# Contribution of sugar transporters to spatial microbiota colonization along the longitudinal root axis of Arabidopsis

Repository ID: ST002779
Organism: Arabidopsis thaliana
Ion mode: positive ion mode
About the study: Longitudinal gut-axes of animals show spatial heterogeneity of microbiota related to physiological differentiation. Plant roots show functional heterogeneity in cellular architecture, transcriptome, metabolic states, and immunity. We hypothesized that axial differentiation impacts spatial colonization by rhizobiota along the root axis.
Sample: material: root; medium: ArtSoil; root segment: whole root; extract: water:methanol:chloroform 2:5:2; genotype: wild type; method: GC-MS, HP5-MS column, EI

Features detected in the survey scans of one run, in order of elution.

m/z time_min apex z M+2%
149.052 7.60 8.1e3 - -
131.032 7.60 4.8e3 - -
147.170 7.60 2.9e3 - -
188.087 7.60 7.2e3 - -
216.081 7.60 5.6e3 - -
172.057 7.60 5.2e3 - -
117.068 7.60 3.8e3 - -
71.083 7.61 7.3e3 - -
85.098 7.61 3.1e3 - -
131.034 7.66 4.6e3 - -
131.031 7.70 4.0e3 - -
149.050 7.76 5.9e3 - -
117.070 7.77 8.7e3 - -
131.032 7.80 4.4e3 - -
91.033 7.80 1.5e4 - -
127.020 7.80 1.0e4 - -
61.010 7.80 9.3e3 - -
131.070 7.80 7.5e3 - -
64.010 7.80 7.1e3 - -
200.067 7.80 5.8e3 - -
232.038 7.80 5.5e3 - -
100.019 7.80 5.4e3 - -
109.013 7.80 5.3e3 - -
227.052 7.80 3.9e3 - -
158.060 7.80 3.3e3 - -
86.035 7.80 2.9e3 - -
63.005 7.81 2.4e4 - -
72.037 7.81 2.3e4 - -
60.023 7.81 2.1e4 - -
116.050 7.81 1.9e4 - -
107.016 7.81 1.5e4 - -
195.034 7.81 1.4e4 - -
108.023 7.81 1.3e4 - -
143.011 7.81 9.0e3 - -
88.018 7.81 8.7e3 - -
126.013 7.81 6.6e3 - -
70.019 7.81 6.6e3 - -
80.995 7.81 5.7e3 - -
198.027 7.81 4.7e3 - -
119.046 7.81 3.9e3 - -
